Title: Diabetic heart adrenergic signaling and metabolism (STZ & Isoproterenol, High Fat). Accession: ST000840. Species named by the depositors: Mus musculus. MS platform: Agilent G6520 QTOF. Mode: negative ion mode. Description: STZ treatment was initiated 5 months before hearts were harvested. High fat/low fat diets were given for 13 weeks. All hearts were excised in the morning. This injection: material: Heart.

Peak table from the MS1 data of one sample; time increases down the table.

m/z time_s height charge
276.037 331 7.5e2 -
600.209 332 8.9e2 -
155.936 332 6.9e2 -
196.891 334 1.0e3 -
330.903 334 8.8e2 -
829.250 334 7.2e2 -
192.056 334 7.0e2 -
257.910 335 8.5e2 -
180.978 335 7.4e2 -
173.946 337 9.7e2 -
984.950 337 8.2e2 -
318.128 340 7.0e2 -
234.985 341 1.0e3 -
332.250 344 9.0e2 -
1004.967 344 6.8e2 -
407.137 345 8.3e2 -
326.015 345 7.2e2 -
233.910 346 1.1e3 -
984.960 346 7.6e2 -
286.085 346 7.3e2 -
256.220 347 1.0e3 -
198.940 348 1.0e3 -
276.037 348 7.6e2 -
280.967 350 7.1e2 -
318.863 350 7.0e2 -
326.019 351 8.8e2 -
265.012 352 8.8e2 -
173.948 352 8.6e2 -
162.828 352 8.5e2 -
233.911 353 1.2e3 -
209.054 353 9.4e2 -
160.832 354 8.6e2 -
329.076 355 8.2e2 -
465.120 357 1.2e3 -
209.059 357 9.0e2 -
253.004 357 7.2e2 -
284.249 358 1.2e3 -
326.013 358 7.8e2 -
314.887 358 6.7e2 -
156.937 358 6.7e2 -
265.015 359 7.7e2 -
380.956 359 7.7e2 -
198.943 359 7.4e2 -
248.031 361 7.9e2 -
291.083 361 7.8e2 -
196.893 363 8.4e2 -
234.984 363 8.3e2 -
984.953 364 9.7e2 -
130.982 365 8.5e2 -
135.885 366 1.0e3 -
192.056 366 6.7e2 -
407.136 367 9.4e2 -
336.879 370 8.3e2 -
152.925 370 7.3e2 -
638.183 370 7.3e2 -
347.067 371 6.7e2 -
176.887 372 1.2e3 -
195.892 372 9.1e2 -
192.058 372 6.7e2 -
262.990 373 9.2e2 -
171.126 373 7.2e2 -
157.112 373 6.8e2 -
174.942 374 8.6e2 -
257.912 375 9.1e2 -
444.114 376 1.1e3 -
515.130 376 7.9e2 -
372.116 376 6.9e2 -
234.909 378 8.5e2 -
276.032 378 7.6e2 -
347.073 378 6.9e2 -
269.230 379 7.0e2 -
195.797 380 1.0e3 -
196.892 380 8.6e2 -
275.087 381 1.3e3 -
227.188 381 9.5e2 -
290.046 381 7.9e2 -
230.902 381 7.4e2 -
199.791 382 7.1e2 -
288.892 383 1.1e3 -
829.250 383 7.2e2 -
407.132 384 8.8e2 -
422.209 386 9.9e2 -
265.132 386 7.9e2 -
329.078 386 7.6e2 -
369.224 388 8.7e2 -
332.249 389 8.2e2 -
937.964 389 8.2e2 -
332.253 391 1.1e3 -
195.893 391 9.2e2 -
198.942 392 9.4e2 -
234.985 393 1.1e3 -
176.885 393 1.0e3 -
380.954 393 7.0e2 -
290.048 394 9.3e2 -
257.910 394 8.7e2 -
152.929 394 6.8e2 -
265.015 395 9.8e2 -
711.906 395 7.1e2 -
336.883 395 6.9e2 -
233.910 397 8.6e2 -
253.007 397 7.1e2 -
330.959 398 7.7e2 -
290.044 400 6.8e2 -
261.041 401 1.1e3 -
134.961 401 9.2e2 -
248.032 401 8.9e2 -
198.945 402 8.3e2 -
195.896 404 8.9e2 -
329.075 405 9.7e2 -
316.863 405 7.0e2 -
174.047 406 1.1e3 -
196.891 406 8.8e2 -
336.881 406 8.6e2 -
198.940 406 8.0e2 -
262.990 409 7.6e2 -
199.793 410 7.1e2 -
176.972 411 1.1e3 -
938.952 414 9.8e2 -
272.088 417 9.1e2 -
407.139 418 8.6e2 -
600.207 418 7.4e2 -
94.918 418 7.1e2 -
174.943 419 9.2e2 -
265.015 419 6.8e2 -
265.011 420 9.2e2 -
984.946 420 8.7e2 -
196.889 421 9.6e2 -
276.036 422 8.5e2 -
233.909 422 8.5e2 -
195.894 423 1.2e3 -
332.252 423 1.2e3 -
176.886 424 1.3e3 -
198.942 424 1.0e3 -
330.955 425 7.7e2 -
227.189 426 8.6e2 -
230.973 426 8.5e2 -
316.863 426 7.4e2 -
288.890 427 1.1e3 -
638.179 427 7.4e2 -
120.025 427 7.0e2 -
234.909 428 8.8e2 -
430.955 429 6.8e2 -
600.213 430 8.1e2 -
444.113 431 1.0e3 -
257.910 431 8.9e2 -
291.086 431 7.8e2 -
174.050 431 7.7e2 -
519.089 432 9.7e2 -
280.969 432 8.0e2 -
347.074 432 6.8e2 -
160.831 433 9.7e2 -
330.901 433 9.6e2 -
262.992 433 8.2e2 -
1004.971 433 7.3e2 -
134.962 434 7.6e2 -
265.014 436 8.4e2 -
600.205 436 7.4e2 -
234.987 437 6.9e2 -
195.897 440 9.1e2 -
248.035 440 7.3e2 -
515.131 441 6.8e2 -
199.791 443 8.5e2 -
265.013 443 7.8e2 -
180.979 443 6.8e2 -
272.868 444 1.2e3 -
193.042 445 1.3e3 -
202.043 445 9.6e2 -
171.126 445 6.9e2 -
600.211 446 7.0e2 -
120.027 447 7.9e2 -
332.250 447 7.5e2 -
407.136 449 8.8e2 -
599.201 453 1.2e3 -
230.904 454 8.2e2 -
272.084 454 7.6e2 -
188.927 454 6.7e2 -
444.112 455 1.2e3 -
209.056 455 9.1e2 -
212.069 456 9.0e2 -
519.088 457 1.2e3 -
196.892 457 9.4e2 -
326.015 458 9.0e2 -
422.205 458 6.7e2 -
248.033 459 9.0e2 -
276.033 459 8.5e2 -
330.902 459 7.4e2 -
312.891 460 9.4e2 -
326.018 464 1.1e3 -
272.867 466 1.1e3 -
261.043 466 1.0e3 -
984.960 466 7.9e2 -
152.928 467 8.2e2 -
196.892 468 9.4e2 -
233.910 468 9.3e2 -
329.076 468 9.1e2 -
521.083 468 7.8e2 -
199.792 469 8.8e2 -
369.223 470 7.8e2 -
331.076 470 7.2e2 -
407.140 472 6.8e2 -
291.080 473 9.6e2 -
132.863 474 9.2e2 -
198.943 474 7.2e2 -
212.066 475 8.1e2 -
272.865 476 1.2e3 -
234.984 477 1.1e3 -
265.012 478 9.5e2 -
248.030 478 8.5e2 -
176.883 479 1.1e3 -
422.208 479 7.8e2 -
272.868 480 1.1e3 -
330.901 480 8.7e2 -
193.044 481 1.1e3 -
180.979 481 1.1e3 -
256.221 481 1.0e3 -
174.943 481 8.5e2 -
234.911 481 8.3e2 -
272.087 481 7.3e2 -
276.031 482 1.1e3 -
445.206 482 7.1e2 -
316.045 483 7.6e2 -
284.253 485 1.3e3 -
407.135 486 7.3e2 -
318.129 486 7.3e2 -
233.907 487 9.8e2 -
227.187 487 7.8e2 -
330.956 487 6.9e2 -
209.055 488 7.6e2 -
176.887 489 1.1e3 -
276.035 489 9.3e2 -
171.125 489 7.1e2 -
711.909 491 1.0e3 -
212.067 491 7.9e2 -
188.926 491 7.6e2 -
227.188 492 9.5e2 -
380.959 492 8.7e2 -
487.253 493 6.8e2 -
162.829 494 8.8e2 -
256.218 494 8.3e2 -
272.088 494 7.7e2 -
316.864 494 6.8e2 -
336.881 495 7.0e2 -
291.082 496 9.6e2 -
407.141 496 6.8e2 -
389.290 497 1.0e3 -
347.073 497 8.9e2 -
432.244 497 7.0e2 -
132.859 498 1.2e3 -
110.992 498 7.8e2 -
290.045 498 7.6e2 -
984.951 499 8.5e2 -
120.030 499 7.8e2 -
329.077 500 8.3e2 -
600.209 500 6.9e2 -
388.108 501 7.2e2 -
326.015 502 8.9e2 -
253.004 502 7.0e2 -
347.071 503 9.2e2 -
198.944 503 8.5e2 -
521.086 504 7.9e2 -
265.015 504 7.6e2 -
380.953 504 7.6e2 -
174.944 506 9.1e2 -
262.991 506 9.1e2 -
227.187 506 8.1e2 -
984.964 506 8.0e2 -
336.878 506 6.7e2 -
389.288 508 1.2e3 -
209.054 508 7.1e2 -
188.928 509 8.0e2 -
265.011 510 9.4e2 -
284.251 512 1.2e3 -
422.209 512 7.0e2 -
445.195 512 6.8e2 -
938.953 513 8.0e2 -
318.131 513 7.7e2 -
156.940 513 6.7e2 -
130.983 514 7.5e2 -
120.028 516 7.7e2 -
174.940 517 6.8e2 -
276.034 518 1.2e3 -
288.891 518 1.1e3 -
192.055 518 7.4e2 -
138.932 518 7.0e2 -
272.086 518 6.8e2 -
256.221 519 9.0e2 -
261.042 520 1.1e3 -
135.885 520 9.4e2 -
209.054 520 7.3e2 -
180.982 520 7.0e2 -
515.255 520 7.0e2 -
361.168 520 6.7e2 -
444.111 521 1.1e3 -
265.015 521 8.1e2 -
388.113 521 6.9e2 -
248.030 522 1.0e3 -
286.086 522 6.7e2 -
202.042 523 9.5e2 -
168.826 523 7.0e2 -
407.135 525 7.3e2 -
250.025 525 6.9e2 -
132.859 526 1.3e3 -
176.889 526 1.1e3 -
392.270 526 1.0e3 -
110.991 527 7.4e2 -
92.921 528 1.1e3 -
196.890 528 1.0e3 -
171.124 528 8.0e2 -
261.039 529 9.4e2 -
170.821 529 8.1e2 -
234.908 530 1.0e3 -
487.257 531 7.9e2 -
214.900 531 6.9e2 -
433.265 532 7.1e2 -
157.110 534 9.1e2 -
501.231 534 6.9e2 -
392.271 535 1.1e3 -
288.052 535 1.0e3 -
234.984 535 9.6e2 -
265.014 535 8.5e2 -
230.971 535 7.4e2 -
198.945 535 7.2e2 -
461.253 535 6.8e2 -
280.968 536 7.1e2 -
156.938 537 7.5e2 -
380.960 538 7.6e2 -
195.015 538 6.8e2 -
487.261 539 8.9e2 -
276.034 540 1.1e3 -
380.954 540 6.8e2 -
330.959 540 6.7e2 -
209.055 543 7.3e2 -
501.246 543 6.9e2 -
407.135 543 6.7e2 -
196.893 544 8.8e2 -
188.926 545 8.8e2 -
291.083 545 7.1e2 -
290.050 547 8.4e2 -
98.944 547 7.5e2 -
120.026 548 8.3e2 -
192.057 550 1.2e3 -
248.033 550 8.8e2 -
461.257 550 6.9e2 -
331.086 550 6.7e2 -
326.014 551 1.1e3 -
265.012 551 1.0e3 -
341.012 551 7.6e2 -
638.181 552 9.3e2 -
174.943 553 9.4e2 -
248.957 555 1.3e3 -
250.966 555 8.0e2 -
280.968 555 7.4e2 -
331.079 555 7.3e2 -
691.946 557 1.3e3 -
332.084 557 8.3e2 -
284.250 558 1.0e3 -
291.083 558 9.3e2 -
388.110 559 8.2e2 -
806.195 562 8.5e2 -
318.130 563 7.4e2 -
461.258 563 7.4e2 -
402.120 563 7.3e2 -
432.238 563 6.9e2 -
287.894 566 7.2e2 -
304.047 566 6.8e2 -
392.268 566 9.4e2 -
120.027 567 8.6e2 -
230.902 567 7.6e2 -
180.980 567 7.1e2 -
312.891 567 6.7e2 -
176.972 568 1.2e3 -
116.921 568 1.1e3 -
234.908 569 1.2e3 -
290.047 569 8.4e2 -
465.114 572 8.7e2 -
198.946 572 8.4e2 -
415.156 573 7.1e2 -
638.181 574 8.0e2 -
134.962 574 7.7e2 -
599.201 575 7.5e2 -
461.248 576 7.3e2 -
489.252 577 9.0e2 -
261.113 577 7.6e2 -
407.135 577 7.4e2 -
290.053 578 7.9e2 -
501.248 578 7.1e2 -
248.029 579 1.1e3 -
262.996 579 9.5e2 -
196.891 579 9.0e2 -
346.075 580 7.3e2 -
486.228 582 6.8e2 -
316.047 584 1.1e3 -
326.016 584 1.1e3 -
116.920 584 9.4e2 -
253.004 584 8.5e2 -
176.885 584 8.0e2 -
503.244 585 7.5e2 -
290.051 586 8.2e2 -
312.892 586 7.0e2 -
341.013 587 7.4e2 -
